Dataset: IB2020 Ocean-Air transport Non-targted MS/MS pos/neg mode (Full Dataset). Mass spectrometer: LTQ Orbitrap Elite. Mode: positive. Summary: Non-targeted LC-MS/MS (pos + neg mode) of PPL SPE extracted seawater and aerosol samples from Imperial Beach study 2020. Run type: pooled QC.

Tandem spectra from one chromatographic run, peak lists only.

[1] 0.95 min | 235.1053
ProductMz,Rel. Int.
111.0531,17
151.0384,46
175.1101,2
189.0890,2
189.1263,2
207.1006,2
217.0845,2
217.1204,3
217.1583,4
235.1045,100

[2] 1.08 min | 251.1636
ProductMz,Rel. Int.
95.0853,10
163.1097,11
191.1062,11
191.1424,14
205.1211,17
205.1569,10
215.1423,13
233.1152,13
233.1520,18
251.1608,100

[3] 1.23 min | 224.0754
ProductMz,Rel. Int.
116.9654,32
139.9816,35
142.9815,12
156.9968,100
159.0125,19
182.0281,7
197.0278,24
199.0436,72
200.9709,12
201.0596,17

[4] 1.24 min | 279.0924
ProductMz,Rel. Int.
87.1022,1
109.1011,1
116.8963,1
121.9362,1
147.1165,1
219.0563,3
242.8127,1
261.1118,1
261.1497,2
279.0932,100

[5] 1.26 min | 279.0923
ProductMz,Rel. Int.
80.9474,1
160.1790,1
200.9942,1
219.0569,3
221.1139,1
223.0753,1
261.1113,2
261.1472,2
277.0580,1
279.0929,100

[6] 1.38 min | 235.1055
ProductMz,Rel. Int.
111.0531,15
151.0385,48
175.1120,2
175.1484,2
189.0909,2
189.1279,2
217.0857,2
217.1216,3
217.1586,3
235.1065,100

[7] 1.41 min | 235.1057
ProductMz,Rel. Int.
111.0531,17
151.0385,47
175.0750,3
175.1473,2
189.0891,2
207.0996,2
217.0850,3
217.1207,3
217.1580,4
235.1045,100

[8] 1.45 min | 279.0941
ProductMz,Rel. Int.
80.9478,2
121.0645,1
145.1007,2
149.1916,2
178.9489,1
219.0575,4
219.1003,2
219.1347,1
223.0748,2
279.0927,100

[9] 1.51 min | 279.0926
ProductMz,Rel. Int.
80.9472,2
93.9242,1
181.0587,1
210.7971,1
219.0551,3
219.0998,2
221.1150,1
233.1179,1
233.1531,2
279.0929,100

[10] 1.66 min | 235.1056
ProductMz,Rel. Int.
111.0530,18
151.0384,47
175.0744,2
175.1110,3
189.0901,2
189.1268,3
217.0862,4
217.1208,3
217.1580,3
235.1046,100

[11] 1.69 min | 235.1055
ProductMz,Rel. Int.
111.0531,18
151.0384,48
175.0752,3
175.1109,3
189.0904,2
189.1272,2
217.0855,2
217.1211,3
217.1579,4
235.1058,100

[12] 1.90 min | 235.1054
ProductMz,Rel. Int.
111.0531,17
151.0385,52
175.0746,3
175.1103,3
189.1258,2
193.1212,3
217.0846,3
217.1224,3
217.1574,4
235.1043,100

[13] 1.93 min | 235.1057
ProductMz,Rel. Int.
111.0531,17
151.0385,52
161.0953,2
175.1106,2
175.1463,2
189.0900,2
217.0844,3
217.1222,3
217.1579,3
235.1044,100

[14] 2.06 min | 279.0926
ProductMz,Rel. Int.
80.9869,1
109.0009,1
143.1711,1
150.8479,1
156.1268,1
193.0318,1
219.0573,2
254.8430,1
262.1217,2
279.0931,100

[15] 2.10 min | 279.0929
ProductMz,Rel. Int.
78.0130,1
80.9477,1
94.0194,1
176.8832,1
219.0560,3
219.1007,1
261.1485,2
261.1861,1
272.8591,1
279.0928,100

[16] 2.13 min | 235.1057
ProductMz,Rel. Int.
111.0531,19
151.0385,48
175.0745,2
175.1116,2
189.0903,2
207.1008,2
217.0848,2
217.1203,4
217.1577,4
235.1052,100

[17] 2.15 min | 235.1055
ProductMz,Rel. Int.
111.0531,16
151.0385,48
175.1479,2
179.1067,2
189.0913,3
189.1273,2
217.0846,3
217.1215,4
217.1583,3
235.1065,100

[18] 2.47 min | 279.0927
ProductMz,Rel. Int.
84.0691,1
95.0844,1
129.9479,1
219.0554,2
223.0743,1
233.1902,1
252.0482,1
261.1466,2
261.1832,1
279.0925,100

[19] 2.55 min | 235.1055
ProductMz,Rel. Int.
111.0530,19
151.0383,52
175.0739,2
175.1099,2
175.1461,2
207.0522,2
207.0994,2
217.1208,2
217.1578,4
235.1040,100

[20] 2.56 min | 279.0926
ProductMz,Rel. Int.
68.9425,1
80.9480,2
89.0471,1
91.0568,1
112.1315,1
142.8304,1
218.7547,1
219.0576,2
261.1472,2
279.0929,100

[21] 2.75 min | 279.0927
ProductMz,Rel. Int.
64.0327,1
68.9886,1
80.9474,2
92.0423,1
161.8103,1
198.1919,1
219.0561,2
261.1829,1
276.0840,1
279.0928,100

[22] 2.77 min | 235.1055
ProductMz,Rel. Int.
111.0531,18
151.0385,53
175.0750,2
175.1115,2
189.1263,3
207.1366,2
217.0845,3
217.1219,4
217.1587,3
235.1048,100

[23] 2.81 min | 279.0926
ProductMz,Rel. Int.
92.8921,1
143.8265,1
191.1038,2
208.9868,1
219.0571,2
219.0990,1
227.0995,1
247.1153,1
261.1478,2
279.0927,100

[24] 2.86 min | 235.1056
ProductMz,Rel. Int.
111.0530,18
151.0384,51
175.0745,2
175.1101,2
175.1469,2
189.1258,3
217.0853,4
217.1204,3
217.1577,5
235.1039,100

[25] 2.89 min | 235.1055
ProductMz,Rel. Int.
111.0531,16
151.0384,53
175.0731,2
175.1100,3
175.1467,2
189.0888,2
217.0837,3
217.1201,3
217.1570,4
235.1040,100

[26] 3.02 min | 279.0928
ProductMz,Rel. Int.
80.0700,1
99.1041,1
216.1634,1
219.0558,3
224.2112,1
261.2220,1
279.0931,100

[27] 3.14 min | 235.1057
ProductMz,Rel. Int.
111.0530,19
151.0385,49
159.1155,2
175.0737,2
175.1103,2
207.1006,3
217.0843,2
217.1214,5
217.1570,3
235.1045,100

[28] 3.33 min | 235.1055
ProductMz,Rel. Int.
111.0532,18
151.0384,49
175.1121,3
175.1484,3
189.0916,2
193.1224,3
217.0867,2
217.1205,4
217.1588,3
235.1064,100

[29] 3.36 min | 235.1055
ProductMz,Rel. Int.
111.0531,17
151.0384,52
175.0747,2
179.1053,3
189.0895,3
189.1259,2
217.0848,4
217.1210,3
217.1569,4
235.1044,100

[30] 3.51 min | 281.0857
ProductMz,Rel. Int.
108.0438,5
124.0864,41
157.0143,4
158.0063,29
176.0165,6
204.0430,5
205.0463,7
206.0382,67
213.1128,5
281.0859,100

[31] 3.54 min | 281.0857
ProductMz,Rel. Int.
108.0438,5
124.0863,37
125.0898,3
158.0061,28
176.0164,5
204.0428,4
205.0462,7
206.0380,66
213.1124,5
281.0858,100

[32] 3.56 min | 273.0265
ProductMz,Rel. Int.
108.0439,22
116.0272,3
118.0230,2
156.0109,100
157.0145,8
158.0063,92
273.0266,17

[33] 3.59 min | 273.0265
ProductMz,Rel. Int.
108.0438,23
116.0270,2
118.0228,2
156.0107,100
157.0144,7
158.0062,97
273.0264,15

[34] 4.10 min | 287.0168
ProductMz,Rel. Int.
108.0439,14
132.0132,2
156.0108,100
157.0143,6
158.0061,12
287.0168,9

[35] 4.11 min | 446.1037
ProductMz,Rel. Int.
108.0439,14
130.0164,5
156.0108,100
285.0197,55
312.9970,6
340.9753,7
358.9873,96
376.9979,60
382.0038,3
446.1031,40

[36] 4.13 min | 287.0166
ProductMz,Rel. Int.
108.0439,13
132.0132,3
156.0108,100
157.0143,4
158.0061,13
287.0167,9

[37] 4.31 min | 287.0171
ProductMz,Rel. Int.
108.0438,12
132.0132,2
156.0107,100
158.0061,12
177.0678,2
287.0174,9

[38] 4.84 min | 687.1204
ProductMz,Rel. Int.
108.0437,17
156.0107,100
331.0834,7
332.0910,41
359.1009,26
377.1143,5
487.0930,17
514.1054,11
532.1151,10
606.4734,3

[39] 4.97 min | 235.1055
ProductMz,Rel. Int.
111.0531,20
151.0384,58
175.1112,3
175.1458,3
189.1260,3
207.1000,3
217.0825,3
217.1212,4
217.1566,4
235.1040,100

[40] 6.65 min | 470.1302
ProductMz,Rel. Int.
191.8697,2
202.1215,16
295.1434,4
307.1440,11
323.1376,97
324.1462,6
325.2220,2
351.0459,2
452.3217,2
470.1295,100

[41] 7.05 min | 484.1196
ProductMz,Rel. Int.
202.1219,17
241.8512,3
292.1578,13
295.1419,4
307.1405,10
323.1378,100
324.1442,4
396.8045,2
442.2253,3
484.1185,75

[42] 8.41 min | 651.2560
ProductMz,Rel. Int.
336.1190,64
337.1223,100
338.1247,68

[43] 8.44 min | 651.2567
ProductMz,Rel. Int.
165.7930,2
166.0848,2
302.6774,2
336.1196,66
337.1226,100
338.1253,68
415.3381,2
458.8197,2
493.2191,2
530.6733,2

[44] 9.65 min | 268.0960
ProductMz,Rel. Int.
86.0862,2
94.1169,2
122.1251,2
122.9987,2
148.1646,2
157.9982,2
237.9276,2
256.2586,2
265.8434,2
268.0956,100

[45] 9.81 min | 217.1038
ProductMz,Rel. Int.
105.0334,1
157.1020,1
171.1167,1
173.8304,1
175.0748,1
175.1120,1
189.0909,2
189.1269,1
199.0751,1
217.1037,100

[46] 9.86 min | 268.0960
ProductMz,Rel. Int.
54.0646,2
60.9695,2
89.8673,2
112.0720,2
125.9453,2
136.0614,2
141.8489,2
257.1164,2
268.0956,100

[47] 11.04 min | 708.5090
ProductMz,Rel. Int.
55.0294,5
439.2007,8
495.2635,97
551.3257,100
607.3876,35
663.4507,5

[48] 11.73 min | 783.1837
ProductMz,Rel. Int.
131.9629,7
257.7286,7
283.3170,10
379.8035,10
443.4575,7
652.6468,10
678.1543,8
699.6907,7
760.4174,8
783.1832,100

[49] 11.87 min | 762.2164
ProductMz,Rel. Int.
91.0567,40
167.0548,62
239.0939,38
241.0900,33
299.0602,70
300.0607,50
301.0578,100
360.0275,32
361.0246,70
362.0243,34

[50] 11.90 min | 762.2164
ProductMz,Rel. Int.
91.0569,42
167.0548,63
211.0932,50
239.0941,37
299.0604,79
300.0614,46
301.0583,100
359.0273,33
360.0270,31
361.0248,66

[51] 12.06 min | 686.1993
ProductMz,Rel. Int.
91.0568,45
167.0547,38
225.0423,33
239.0941,49
299.0605,22
355.0681,26
357.0664,30
359.0270,91
360.0273,51
361.0248,100

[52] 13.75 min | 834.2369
ProductMz,Rel. Int.
167.0548,52
239.0941,86
299.0609,100
300.0614,37
301.0587,41
355.0694,79
356.0692,33
357.0664,51
359.0276,44
361.0241,29

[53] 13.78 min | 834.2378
ProductMz,Rel. Int.
167.0546,54
239.0939,76
299.0604,100
300.0611,33
301.0577,35
355.0678,71
356.0683,36
357.0661,40
359.0258,35
361.0250,31

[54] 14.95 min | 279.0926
ProductMz,Rel. Int.
80.1033,1
204.0425,1
219.0563,2
234.1346,1
255.8775,1
261.1470,2
261.1823,1
262.8253,1
273.9164,1
279.0927,100
